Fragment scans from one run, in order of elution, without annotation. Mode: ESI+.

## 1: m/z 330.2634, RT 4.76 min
105.0701	380
107.0858	528
109.1014	999
111.0806	252
117.0703	139
119.0857	472
121.1012	457
123.0805	129
123.1169	252
125.0961	333
131.0854	214
133.1012	436
135.1168	452
137.0958	224
139.1116	573
147.1168	414
149.1325	391
151.1115	175
155.1065	616
157.1012	145
159.1170	226
161.1324	344
165.1273	239
171.1163	103
173.1174	432
175.1111	138
175.1483	158
177.1274	166
185.1322	117
193.1225	251
195.1378	269
211.1323	132
231.2100	129
259.2054	132
277.2157	693
295.2263	161

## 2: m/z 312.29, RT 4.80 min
100.0760	79
105.0702	163
107.0858	123
108.0811	59
109.0649	35
109.1014	238
111.1170	82
114.0914	39
119.0857	141
121.1013	134
123.1169	76
126.0912	58
133.1012	197
135.1167	90
147.1166	156
149.1322	40
161.1322	63
259.2414	77
264.2681	317
276.2680	175
294.2786	999

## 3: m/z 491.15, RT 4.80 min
105.0338	819
149.0596	999
150.0630	37
197.0119	105
215.0223	32
267.0535	116
273.0773	56
327.0529	39
334.0956	644
345.0640	51
371.0796	308
389.0901	42
475.1057	804
476.1092	91

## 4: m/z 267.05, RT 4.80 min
105.0339	121
179.0013	195
197.0119	999
214.9870	55
215.0224	383
226.9850	31
267.0532	122

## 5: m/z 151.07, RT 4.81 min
105.0338	721
106.0371	571
107.0396	999
107.0857	43

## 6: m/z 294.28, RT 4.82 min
100.0759	68
105.0702	122
105.8717	9
107.0861	79
108.0810	22
109.0651	17
109.1014	196
110.0683	11
111.0804	10
111.1171	42
114.0920	13
119.0853	81
121.1014	83
123.1168	51
126.0910	21
133.1013	126
134.1043	14
135.1167	69
137.0961	25
138.0997	12
147.1163	111
151.1117	16
152.1153	12
161.1325	19
163.1104	10
168.1384	15
192.1376	18
201.0041	78
219.0165	14
259.2432	24
264.2684	225
276.2020	24
276.2678	139
294.2787	999

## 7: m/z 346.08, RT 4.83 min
105.0338	999
106.0370	42
149.0597	549
150.0630	30
220.9921	123
247.0079	272
273.0235	167
291.0341	186

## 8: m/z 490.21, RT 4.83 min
105.0338	824
149.0596	999
150.0630	34
197.0120	89
215.0221	39
267.0537	127
273.0777	55
285.0633	34
327.0534	33
334.0957	837
345.0656	42
371.0797	273
389.0913	44
475.1058	787
476.1076	65

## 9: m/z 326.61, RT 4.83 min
105.0338	710
106.0371	53
149.0597	999
150.0629	106
303.0710	59
311.0755	58

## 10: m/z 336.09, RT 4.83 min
105.0338	999
106.0371	141
149.0596	845
150.0630	172
151.0655	72
152.0673	30
182.9943	37
197.0120	48
198.0155	31
201.0047	201
219.0153	61
271.0465	124
289.0572	35

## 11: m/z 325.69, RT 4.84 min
105.0338	755
109.1016	33
149.0596	999
207.0499	37
251.0763	34
285.0603	35
303.0711	76
311.0761	77

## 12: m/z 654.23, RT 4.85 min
337.1040	548
338.1075	999
339.1101	987
340.1127	532

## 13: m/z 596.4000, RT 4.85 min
105.0338	185
149.0594	70
165.9711	122
173.9124	34
211.9764	999
229.9870	947
252.0074	736
262.0505	167
270.0209	43
282.0180	386
322.8155	40

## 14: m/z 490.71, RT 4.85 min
105.0338	863
149.0596	999
179.0013	31
197.0119	112
267.0536	124
273.0768	50
334.0956	653
345.0638	60
371.0797	298
389.0896	64
475.1057	788

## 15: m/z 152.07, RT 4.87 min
105.0338	61
106.0371	257
107.0399	91
108.0414	220
152.0676	999

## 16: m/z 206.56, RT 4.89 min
105.0338	999
160.9907	40
179.0013	211
197.0119	482

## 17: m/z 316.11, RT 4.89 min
105.0338	235
106.0371	147
149.0596	977
150.0630	999

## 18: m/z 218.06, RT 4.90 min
105.0338	999
179.0013	116
197.0119	516
215.0224	175

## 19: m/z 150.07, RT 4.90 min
105.0338	255
106.0371	999

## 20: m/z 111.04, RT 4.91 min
111.0443	323
111.0808	999
111.0918	340

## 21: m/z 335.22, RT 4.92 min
105.0338	609
106.0370	100
121.1016	20
147.1164	19
149.0597	575
150.0630	296
151.0652	136
152.0677	83
162.1358	20
191.1060	21
197.0120	115
215.0221	39
246.2293	61
264.2403	38
267.0538	121
317.2094	22
335.2189	999

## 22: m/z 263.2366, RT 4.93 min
105.0701	139
107.0858	184
109.1014	558
111.0804	50
113.0961	42
119.0857	208
121.1013	252
123.1169	292
127.1119	39
133.1012	319
135.1167	241
137.0959	54
137.1324	153
147.1166	337
149.1324	212
151.1117	54
151.1483	89
161.1323	268
163.1481	189
165.1636	141
175.1479	210
177.1629	49
179.1794	103
181.1582	33
189.1636	132
191.1790	32
203.1799	63
205.1944	45
217.1945	52
219.2106	73
245.2261	999
263.2367	913

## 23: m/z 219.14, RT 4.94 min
105.0339	113
106.0367	71
109.1012	48
115.0411	104
119.0856	34
121.1010	46
122.0488	59
124.0463	211
131.0540	52
133.0516	99
133.0696	55
138.0618	52
150.0978	37
155.1074	41
159.0854	38
159.1035	92
160.1003	124
163.1067	48
164.1130	72
169.1057	384
171.0319	34
172.1113	62
173.1188	202
178.1113	739
182.1244	134
187.1165	999
189.0430	52
196.1218	494
197.0114	41
199.0642	78
203.0580	63
205.1264	100
213.0794	100
217.0742	62
219.1381	32

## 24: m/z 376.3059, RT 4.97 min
101.0600	43
105.0338	51
109.1016	78
118.0500	999
125.0961	37
149.0595	277
277.2159	47
282.2784	113
294.2809	36
310.2732	115
312.2878	99
322.2739	177
340.2838	181
358.2934	136
376.3044	112

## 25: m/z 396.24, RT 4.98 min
149.0595	57
282.2788	36
337.2044	101
355.2148	337
373.2257	999
391.2363	93

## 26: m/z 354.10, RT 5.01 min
107.0858	38
109.1014	35
121.1012	48
122.1048	33
135.1167	47
136.1201	31
150.1357	33
174.1356	34
233.0782	633
234.0815	999
244.2138	64
262.2242	127

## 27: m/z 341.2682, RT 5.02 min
105.0340	59
105.0702	58
107.0857	268
109.1014	308
111.0805	100
119.0856	95
121.1012	198
123.1169	60
125.0961	302
127.1118	99
133.1013	175
135.1168	300
137.0960	60
141.1272	630
145.1010	100
147.1168	110
149.1325	145
151.1118	190
153.0910	65
153.1271	137
155.1065	64
161.1324	178
163.0752	80
163.1117	242
165.1270	82
169.1221	315
171.1167	58
175.1481	65
179.1431	127
181.1221	61
189.1125	153
231.2109	97
241.1946	74
259.2046	158
277.2158	999
295.2264	802

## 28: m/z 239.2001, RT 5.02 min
105.0337	134
105.0703	145
107.0859	256
109.1014	907
111.0808	56
111.1171	264
119.0857	296
121.1013	419
123.0805	106
123.1170	529
125.0962	77
133.1011	395
135.1169	139
137.0959	236
137.1324	250
139.1117	59
141.0907	71
147.1167	350
149.1324	102
151.1113	149
151.1483	49
161.1326	177
163.0753	67
163.1480	85
165.1273	76
175.1479	106
177.1636	105
179.1791	143
186.1092	83
187.1172	92
193.1946	186
196.1215	89
203.1793	999
211.2052	206
221.1897	457

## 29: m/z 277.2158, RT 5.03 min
105.0702	169
107.0859	743
109.1015	270
119.0856	242
121.1013	999
123.1168	152
131.0857	106
133.1012	315
135.0803	65
135.1168	911
145.1006	105
147.0440	452
147.1168	303
149.1324	444
157.1013	78
159.1166	79
161.1324	130
163.1116	64
163.1481	152
165.0546	740
171.1169	118
173.1322	93
175.1118	77
175.1479	89
185.1322	87
189.1271	85
203.1070	141
203.1419	63
207.1377	113
217.1946	155
221.1169	153
221.1531	100
235.1691	124
241.1955	117
259.2050	160
277.2157	864

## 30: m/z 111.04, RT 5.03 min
111.0441	312
111.0557	49
111.0808	999
111.0921	242
111.1163	47

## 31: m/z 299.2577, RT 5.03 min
105.0703	154
107.0858	330
109.1014	979
111.0808	137
111.1171	465
119.0858	349
121.1013	341
123.0805	120
123.1169	816
125.0965	70
125.1327	138
133.1013	563
135.1169	274
137.0959	172
137.1325	377
139.1117	83
141.1273	963
147.1167	444
149.1326	229
151.1116	179
151.1480	137
155.1429	999
161.1323	342
163.1477	195
165.1272	196
165.1638	139
169.1588	72
175.1480	244
179.1429	111
179.1794	117
189.1634	179
235.2423	146
245.2259	560
253.2523	273
263.2368	267
281.2473	87

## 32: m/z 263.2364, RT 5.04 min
105.0702	166
107.0857	238
109.0650	37
109.1014	524
119.0856	277
121.1013	312
123.0802	38
123.1168	248
125.0958	72
126.0994	88
133.1011	380
135.1168	215
137.0957	67
137.1323	107
141.1272	48
147.1166	320
149.1324	216
151.1121	53
151.1482	84
154.0943	55
161.1323	276
163.1481	178
165.1276	59
165.1637	118
175.1480	233
177.1637	82
179.1795	86
189.1635	152
203.1792	62
205.1947	39
217.1426	38
217.1946	52
218.1466	128
219.2106	91
245.2260	963
263.2365	999

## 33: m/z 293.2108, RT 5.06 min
105.0700	33
107.0495	21
107.0858	55
109.0650	30
109.1014	38
111.0806	25
117.0702	20
119.0858	40
121.0648	28
121.1012	37
123.0805	40
125.0961	27
131.0856	36
133.1010	35
135.0801	29
135.1167	34
137.0957	32
145.1010	62
147.0801	35
147.1166	30
149.0594	30
149.0960	144
151.1115	90
159.1167	39
163.1115	184
165.1270	39
177.1273	48
179.1428	54
187.1114	25
205.1227	42
223.1325	167
229.1946	21
247.2053	66
257.1893	25
275.2001	133
293.2104	999

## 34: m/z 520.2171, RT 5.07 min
105.0337	160
149.0596	999
163.0751	210
184.0731	217
193.0858	110
337.1275	33

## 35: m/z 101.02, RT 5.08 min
101.0237	927
101.0601	658
101.0715	316
101.0794	999

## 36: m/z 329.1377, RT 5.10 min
105.0338	139
119.0492	333
149.0596	777
163.0751	999

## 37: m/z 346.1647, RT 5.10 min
105.0338	86
119.0492	226
149.0596	707
163.0752	999

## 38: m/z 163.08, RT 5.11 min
105.0337	200
116.9663	158
119.0492	999
139.9820	664

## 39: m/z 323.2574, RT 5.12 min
105.0702	265
107.0858	367
109.1014	305
111.0807	422
119.0857	302
121.0649	108
121.1013	592
123.1170	194
131.0852	105
133.1011	353
135.1168	384
139.0752	354
145.1011	203
147.1167	445
149.1323	336
151.1115	254
157.0858	304
157.1221	95
159.1164	161
161.1323	495
163.1117	240
163.1480	159
165.1277	141
171.1165	165
173.1324	92
175.1479	323
179.1430	217
185.1320	160
189.1274	115
199.1486	96
207.1380	95
217.1946	131
231.2106	231
241.1944	222
259.2053	363
277.2157	999

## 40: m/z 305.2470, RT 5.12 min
105.0701	443
107.0857	672
109.1012	269
117.0701	176
119.0857	593
121.1012	999
123.1168	134
129.0703	80
131.0855	247
133.1011	661
135.1166	760
145.1010	235
147.1168	600
149.0961	138
149.1325	719
157.1009	219
159.1170	157
161.0958	162
161.1324	675
163.1117	188
163.1479	453
171.1165	341
173.1331	164
175.1116	224
175.1481	466
177.1270	82
185.1326	278
189.1269	251
199.1473	192
203.1429	82
217.1952	692
231.2107	215
241.1112	135
241.1944	500
259.2055	478
305.2469	700

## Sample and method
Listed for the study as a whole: Homo sapiens, Felis catus
Instrument: qExactive
Method: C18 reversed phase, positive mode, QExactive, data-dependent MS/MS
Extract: 70% methanol swab extract
Project: Fermentation Festival Samples GNPS
